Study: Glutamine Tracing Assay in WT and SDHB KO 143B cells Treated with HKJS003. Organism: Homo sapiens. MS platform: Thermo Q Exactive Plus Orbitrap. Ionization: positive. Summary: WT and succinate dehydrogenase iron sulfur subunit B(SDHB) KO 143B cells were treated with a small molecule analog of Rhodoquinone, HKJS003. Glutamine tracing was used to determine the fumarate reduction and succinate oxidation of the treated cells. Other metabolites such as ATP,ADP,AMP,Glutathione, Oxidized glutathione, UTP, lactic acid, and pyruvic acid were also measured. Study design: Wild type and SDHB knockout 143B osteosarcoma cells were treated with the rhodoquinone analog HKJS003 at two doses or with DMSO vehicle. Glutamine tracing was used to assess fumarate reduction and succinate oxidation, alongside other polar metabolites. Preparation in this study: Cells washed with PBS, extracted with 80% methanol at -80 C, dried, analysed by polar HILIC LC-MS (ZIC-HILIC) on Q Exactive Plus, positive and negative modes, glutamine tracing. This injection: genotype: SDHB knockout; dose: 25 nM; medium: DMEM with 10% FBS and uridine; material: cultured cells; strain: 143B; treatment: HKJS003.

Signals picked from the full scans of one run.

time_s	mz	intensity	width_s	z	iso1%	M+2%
694	344.228	2.3e4	17	-	-	-
695	379.047	8.6e4	33	-	-	-
695	374.030	6.5e4	46	-	-	-
695	376.042	4.8e4	61	-	-	-
695	380.045	4.7e4	44	-	-	-
695	425.990	4.4e4	38	-	-	-
695	112.051	4.2e4	128	-	-	-
695	192.102	2.9e4	41	-	-	-
695	344.071	2.9e4	16	-	-	-
695	206.154	2.6e4	15	-	-	-
695	129.055	2.2e4	16	-	-	-
697	377.052	4.0e5	58	-	-	-
697	378.049	2.7e5	57	-	-	-
697	395.014	4.1e4	25	-	-	-
697	172.146	3.4e4	23	-	-	-
697	406.003	3.2e4	17	-	-	-
697	154.098	3.1e4	62	-	-	-
697	431.006	3.0e4	25	-	-	-
697	155.107	3.0e4	67	-	-	-
697	220.206	2.7e4	17	-	-	-
697	272.186	2.6e4	10	-	-	-
698	394.017	1.4e5	38	-	-	-
698	400.031	7.8e4	35	-	-	-
698	375.046	6.9e4	51	-	-	-
698	118.083	4.6e4	9	-	-	-
698	183.110	4.6e4	17	-	-	-
698	415.999	3.5e4	16	-	-	-
698	180.045	2.2e4	13	-	-	-
700	97.077	2.9e5	235	-	-	-
700	185.129	1.8e5	22	-	-	-
700	258.110	9.7e4	6	-	-	-
700	189.135	7.4e4	17	-	-	-
700	91.055	5.2e4	20	-	-	-
700	393.206	2.9e4	13	-	-	-
700	220.170	2.8e4	16	-	-	-
700	167.093	2.4e4	15	-	-	-
700	300.202	2.2e4	10	-	-	-
700	110.097	2.1e4	17	-	-	-
701	74.061	4.0e5	15	-	-	-
701	130.154	4.3e4	36	-	-	-
701	377.229	2.9e4	32	-	-	-
702	142.142	3.4e4	57	-	-	-
702	570.458	3.0e4	12	-	-	-
702	760.221	2.9e4	33	-	-	-
702	122.081	2.7e4	9	-	-	-
702	108.057	2.7e4	9	-	-	-
702	196.133	2.6e4	33	-	-	-
702	84.056	2.4e4	19	-	-	-
702	123.092	2.2e4	15	-	-	-
704	410.021	7.5e4	44	-	-	-
704	435.980	2.8e4	25	-	-	-
704	221.017	2.7e4	22	-	-	-
704	289.274	2.6e4	22	-	-	-
704	389.346	2.4e4	13	-	-	-
705	404.008	1.4e5	39	-	-	-
705	409.024	1.2e5	42	-	-	-
705	130.164	3.9e4	23	-	-	-
705	185.630	3.4e4	20	-	-	-
705	214.180	2.8e4	12	-	-	-
707	344.228	2.2e4	12	-	-	-
708	357.250	9.1e4	23	-	-	-
708	708.512	8.9e4	7	-	-	-
708	285.200	3.3e4	10	-	-	-
708	111.044	2.8e4	36	-	-	-
708	100.040	2.7e4	22	-	-	-
708	144.175	2.6e4	25	-	-	-
708	183.169	2.6e4	12	-	-	-
710	200.201	3.0e4	17	-	-	-
710	152.082	2.9e4	39	-	-	-
711	598.069	1.4e5	12	-	-	-
711	603.025	1.3e5	13	-	-	-
711	581.042	3.5e4	9	-	-	-
711	214.099	3.4e4	30	-	-	-
711	72.045	2.9e4	54	-	-	-
711	127.123	2.8e4	29	-	-	-
711	212.106	2.8e4	17	-	-	-
711	294.228	2.2e4	10	-	-	-
713	405.010	2.0e5	12	-	-	-
713	626.100	9.3e4	12	-	-	-
713	625.006	6.5e4	9	-	-	-
713	141.066	2.7e4	33	-	-	-
713	205.004	2.5e4	10	-	-	-
713	165.071	2.1e4	19	-	-	-
714	422.036	6.2e4	12	-	-	-
714	524.996	4.1e4	17	-	-	-
714	527.987	3.8e4	15	-	-	-
714	88.073	3.4e4	39	-	-	-
714	220.206	3.2e4	26	-	-	-
714	137.082	2.8e4	30	-	-	-
714	255.232	2.6e4	23	-	-	-
714	212.085	2.5e4	36	-	-	-
714	96.056	2.4e4	25	-	-	-
714	122.060	2.4e4	12	-	-	-
716	526.990	4.2e4	20	-	-	-
716	204.087	2.7e4	20	-	-	-
716	429.279	2.7e4	23	-	-	-
717	523.998	6.6e4	19	-	-	-
717	268.104	3.2e4	19	-	-	-
717	263.133	2.7e4	30	-	-	-
717	300.202	2.6e4	25	-	-	-
717	192.102	2.4e4	22	-	-	-
718	183.975	9.7e4	65	-	-	-
718	83.086	5.0e4	59	-	-	-
718	130.164	4.6e4	12	-	-	-
718	208.133	3.4e4	52	-	-	-
718	200.128	3.1e4	38	-	-	-
718	110.097	2.8e4	30	-	-	-
718	168.946	2.6e4	16	-	-	-
718	180.138	2.2e4	9	-	-	-
720	118.091	5.2e4	58	-	-	-
720	213.639	4.6e4	9	-	-	-
720	131.156	3.7e4	35	-	-	-
720	152.082	3.6e4	10	-	-	-
720	210.113	3.3e4	38	-	-	-
721	118.083	4.7e4	17	-	-	-
721	340.884	3.8e4	32	-	-	-
721	168.978	3.5e4	52	-	-	-
721	284.889	3.3e4	17	-	-	-
721	236.899	2.8e4	52	-	-	-
721	237.164	2.5e4	9	-	-	-
721	238.228	2.4e4	15	-	-	-
723	91.055	5.3e4	16	-	-	-
723	130.164	4.6e4	15	-	-	-
723	97.040	3.0e4	62	-	-	-
723	218.984	2.7e4	46	-	-	-
723	400.244	2.7e4	38	-	-	-
723	176.070	2.7e4	22	-	-	-
723	185.984	2.2e4	19	-	-	-
724	223.955	5.3e4	44	-	-	-
724	130.154	3.8e4	35	-	-	-
724	686.202	3.1e4	49	-	-	-
724	238.953	2.7e4	28	-	-	-
724	383.218	2.5e4	12	-	-	-
724	246.152	2.3e4	16	-	-	-
724	239.201	2.2e4	10	-	-	-
726	164.930	2.5e5	62	-	-	-
726	144.928	1.1e5	46	-	-	-
726	243.158	1.0e5	16	-	-	-
726	158.922	5.1e4	39	-	-	-
726	201.973	5.0e4	84	-	-	-
726	241.216	3.7e4	71	-	-	-
726	205.086	3.3e4	59	-	-	-
726	206.154	3.1e4	25	-	-	-
726	161.079	2.7e4	12	-	-	-
727	262.907	8.8e4	70	-	-	-
727	242.907	5.6e4	57	-	-	-
727	186.912	5.2e4	30	-	-	-
727	759.222	3.9e4	148	-	-	-
727	536.374	3.6e4	52	-	-	-
727	172.146	3.3e4	23	-	-	-
727	196.133	3.3e4	20	-	-	-
727	221.017	3.2e4	29	-	-	-
727	105.070	3.1e4	41	-	-	-
729	128.954	4.2e5	52	-	-	-
729	142.948	3.8e5	75	-	-	-
729	300.892	4.9e4	80	-	-	-
729	159.100	4.0e4	78	-	-	-
729	160.133	3.5e4	36	-	-	-
729	198.113	2.7e4	12	-	-	-
729	237.185	2.6e4	26	-	-	-
729	142.098	2.4e4	19	-	-	-
730	227.201	3.6e4	20	-	-	-
731	160.076	1.9e5	46	-	-	-
731	180.904	5.9e4	49	-	-	-
731	186.944	3.2e4	20	-	-	-
731	167.118	3.1e4	46	-	-	-
731	103.006	2.2e4	19	-	-	-
733	487.214	6.2e4	20	-	-	-
733	118.082	5.3e4	72	-	-	-
733	325.161	4.0e4	17	-	-	-
733	107.071	3.7e4	81	-	-	-
733	120.973	3.4e4	23	-	-	-
733	117.068	2.8e4	13	-	-	-
733	183.169	2.8e4	17	-	-	-
733	289.274	2.6e4	28	-	-	-
734	141.091	4.0e4	136	-	-	-
734	272.222	3.1e4	23	-	-	-
734	354.036	3.0e4	25	-	-	-
734	509.196	2.9e4	7	-	-	-
734	152.100	2.4e4	29	-	-	-
734	111.045	2.1e4	9	-	-	-
736	138.074	3.2e5	6	-	-	-
736	133.086	3.6e4	65	-	-	-
736	259.191	3.6e4	23	-	-	-
736	94.046	3.5e4	26	-	-	-
736	117.139	3.5e4	94	-	-	-
736	162.907	3.5e4	20	-	-	-
736	182.118	3.4e4	74	-	-	-
736	570.458	3.3e4	42	-	-	-
736	139.053	3.3e4	32	-	-	-
736	107.967	3.1e4	49	-	-	-
736	150.027	2.9e4	12	-	-	-
736	163.076	2.9e4	19	-	-	-
736	374.904	2.5e4	16	-	-	-
737	355.155	8.2e4	39	-	-	-
737	220.170	2.8e4	29	-	-	-
737	78.956	2.8e4	35	-	-	-
737	107.086	2.6e4	9	-	-	-
739	130.164	4.3e4	13	-	-	-
739	170.093	3.3e4	33	-	-	-
739	225.149	2.4e4	12	-	-	-
740	209.075	5.4e4	36	-	-	-
740	177.102	4.8e4	51	-	-	-
740	200.013	4.1e4	64	-	-	-
740	75.103	4.0e4	13	-	-	-
740	183.102	3.3e4	68	-	-	-
740	180.045	2.9e4	20	-	-	-
740	214.180	2.7e4	29	-	-	-
742	275.208	1.3e5	22	-	-	-
742	203.223	1.1e5	26	-	-	-
742	231.069	1.0e5	35	-	-	-
742	251.135	4.1e4	23	-	-	-
742	267.059	4.0e4	26	-	-	-
742	117.960	3.1e4	10	-	-	-
742	138.103	2.7e4	16	-	-	-
743	225.173	1.9e5	35	-	-	-
743	250.051	1.1e5	26	-	-	-
743	311.036	8.2e4	14	-	-	-
743	210.109	7.3e4	17	-	-	-
743	258.206	3.9e4	75	-	-	-
743	167.082	3.6e4	52	-	-	-
743	180.138	3.5e4	17	-	-	-
743	192.175	3.4e4	35	-	-	-
743	114.055	3.2e4	65	-	-	-
743	367.031	3.2e4	9	-	-	-
743	213.094	2.9e4	19	-	-	-
743	377.229	2.8e4	13	-	-	-
745	169.095	4.4e5	20	-	-	-
745	96.081	4.4e5	57	-	-	-
745	289.054	7.7e4	27	-	-	-
745	133.099	7.1e4	94	-	-	-
745	359.164	5.1e4	17	-	-	-
745	207.051	4.1e4	12	-	-	-
745	245.057	3.8e4	23	-	-	-
745	349.138	3.5e4	10	-	-	-
745	171.102	3.4e4	29	-	-	-
746	358.201	4.3e5	14	1	21	-
746	218.186	2.1e5	50	-	-	-
746	251.160	9.6e4	16	-	-	-
746	106.087	4.1e4	151	-	-	-
746	214.099	3.7e4	13	-	-	-
746	173.129	3.7e4	19	-	-	-
746	246.054	3.3e4	6	-	-	-
746	222.149	2.9e4	33	-	-	-
746	211.133	2.9e4	23	-	-	-
746	197.017	2.6e4	9	-	-	-
747	244.059	7.2e4	19	-	-	-
747	315.188	5.4e4	9	-	-	-
747	293.218	4.9e4	12	-	-	-
747	363.046	4.1e4	17	-	-	-
747	87.045	3.6e4	99	-	-	-
747	220.133	3.6e4	100	-	-	-
747	330.104	3.1e4	10	-	-	-
749	151.035	8.6e4	88	-	-	-
749	350.072	6.4e4	13	-	-	-
749	382.015	5.0e4	9	-	-	-
750	138.068	3.1e5	10	-	-	-
750	360.033	1.4e5	10	-	-	-
750	331.108	1.1e5	9	-	-	-
750	468.183	1.1e5	10	-	-	-
750	276.071	6.6e4	12	-	-	-
750	82.066	5.2e4	87	-	-	-
750	216.160	3.5e4	38	-	-	-
750	333.300	3.1e4	13	-	-	-
752	367.135	4.0e5	13	1	12	-
752	366.041	2.7e5	14	-	-	-
752	255.098	2.0e5	33	-	-	-
752	304.066	1.7e5	12	-	-	-
752	327.094	1.6e5	12	-	-	-
752	349.076	1.2e5	13	-	-	-
752	388.023	8.8e4	12	-	-	-
752	328.090	7.1e4	12	-	-	-
752	353.090	7.0e4	12	-	-	-
752	464.018	5.0e4	6	-	-	-
752	251.185	4.7e4	30	-	-	-
752	332.104	4.6e4	13	-	-	-
752	432.257	4.4e4	9	-	-	-
752	286.056	4.4e4	10	-	-	-
752	212.106	4.0e4	16	-	-	-
752	348.072	3.9e4	7	-	-	-
752	194.045	3.8e4	7	-	-	-
752	206.191	3.7e4	64	-	-	-
752	111.021	3.2e4	26	-	-	-
753	137.065	4.5e5	23	-	-	-
753	137.064	1.5e5	26	-	-	-
753	216.632	6.7e4	16	-	-	-
753	279.102	5.0e4	83	-	-	-
753	326.091	4.2e4	10	-	-	-
753	259.191	3.5e4	7	-	-	-
753	247.178	3.4e4	12	-	-	-
753	234.185	3.4e4	39	-	-	-
753	258.061	3.4e4	10	-	-	-
753	238.228	3.3e4	25	-	-	-
753	161.096	3.1e4	12	-	-	-
753	133.101	2.9e4	23	-	-	-
755	186.124	4.6e4	50	-	-	-
755	160.133	3.6e4	13	-	-	-
755	125.096	3.3e4	12	-	-	-
756	137.080	2.0e5	20	-	-	-
756	303.214	7.9e4	16	-	-	-
756	230.175	5.2e4	26	-	-	-
756	97.065	4.4e4	71	-	-	-
756	155.107	3.4e4	13	-	-	-
756	560.470	2.6e4	22	-	-	-
756	126.055	2.3e4	7	-	-	-
757	94.066	3.1e5	12	1	11	-
757	163.075	4.1e4	22	-	-	-
757	358.234	4.0e4	12	-	-	-
757	129.055	3.8e4	39	-	-	-
757	123.092	3.8e4	17	-	-	-
757	400.244	3.2e4	22	-	-	-
759	151.097	3.4e5	236	-	-	-
759	131.086	9.4e4	27	-	-	-
759	137.019	8.6e4	19	-	-	-
759	137.122	8.5e4	22	-	-	-
759	126.078	4.4e4	203	-	-	-
759	142.142	4.1e4	72	-	-	-
759	205.086	3.1e4	22	-	-	-
760	96.081	4.1e5	161	-	-	-
760	121.102	5.5e4	74	-	-	-
760	102.055	3.4e4	29	-	-	-
762	72.045	4.0e4	20	-	-	-
763	104.107	1.9e5	6	-	-	-
763	74.095	1.9e5	32	-	-	-
763	158.922	5.8e4	35	-	-	-
763	119.061	4.7e4	13	-	-	-
763	236.165	4.2e4	158	-	-	-
763	133.080	3.2e4	19	-	-	-
765	93.057	8.0e4	26	-	-	-
765	262.907	6.8e4	112	-	-	-
765	241.216	5.9e4	7	-	-	-
765	197.154	3.8e4	16	-	-	-
765	112.051	3.7e4	13	-	-	-
765	236.899	3.6e4	13	-	-	-
765	198.113	3.4e4	22	-	-	-
765	248.237	2.9e4	13	-	-	-
766	119.090	3.9e5	30	-	-	-
766	137.061	2.1e5	9	-	-	-
766	137.054	1.1e5	14	-	-	-
766	133.076	7.0e4	23	-	-	-
766	154.098	4.0e4	154	-	-	-
766	131.165	3.8e4	9	-	-	-
766	127.123	3.7e4	9	-	-	-
766	365.207	2.9e4	9	-	-	-
768	137.083	1.3e5	26	-	-	-
768	137.059	1.3e5	24	-	-	-
768	118.091	5.8e4	12	-	-	-
768	126.077	5.1e4	10	-	-	-
768	117.960	4.7e4	17	-	-	-
768	166.046	4.4e4	87	-	-	-
768	117.139	4.1e4	7	-	-	-
768	182.118	3.5e4	141	-	-	-
768	227.201	3.5e4	141	-	-	-
768	160.097	3.4e4	19	-	-	-
768	142.098	2.8e4	19	-	-	-
769	137.048	9.3e4	12	-	-	-
769	91.055	7.2e4	42	-	-	-
769	133.105	4.4e4	58	-	-	-
770	137.093	1.1e5	12	-	-	-
770	137.051	6.9e4	19	-	-	-
770	97.085	4.8e4	207	-	-	-
770	760.220	4.8e4	12	-	-	-
770	94.046	4.3e4	20	-	-	-
770	255.232	3.9e4	20	-	-	-
770	258.939	3.9e4	12	-	-	-
770	159.100	3.4e4	22	-	-	-
770	272.186	3.4e4	32	-	-	-
770	196.126	2.8e4	19	-	-	-
772	175.110	1.1e5	10	-	-	-
772	179.091	8.3e4	20	-	-	-
772	177.123	7.3e4	23	-	-	-
772	384.967	3.9e4	43	-	-	-
773	219.083	1.9e5	23	-	-	-
773	158.093	1.8e5	20	-	-	-
773	130.098	1.8e5	22	-	-	-
773	226.905	3.4e4	74	-	-	-
773	237.164	3.0e4	9	-	-	-
773	211.169	2.9e4	7	-	-	-
775	219.109	2.2e5	19	-	-	-
775	228.171	4.5e4	9	-	-	-
775	237.081	4.1e4	6	-	-	-
775	295.078	3.5e4	17	-	-	-
775	155.107	3.4e4	9	-	-	-
775	610.185	3.3e4	46	-	-	-
775	377.229	2.9e4	39	-	-	-
775	259.076	2.5e4	9	-	-	-
776	70.066	2.0e5	22	-	-	-
776	137.087	9.0e4	16	-	-	-
776	157.097	4.0e4	126	-	-	-
776	128.082	3.9e4	290	-	-	-
778	317.060	7.5e4	17	-	-	-
778	386.207	4.9e4	19	-	-	-
778	137.020	4.1e4	6	-	-	-
778	129.055	4.0e4	145	-	-	-
778	300.892	3.7e4	85	-	-	-
778	235.057	3.5e4	13	-	-	-
778	241.065	2.9e4	13	-	-	-
779	238.115	4.0e4	17	-	-	-
779	165.102	3.7e4	29	-	-	-
779	289.274	3.0e4	16	-	-	-
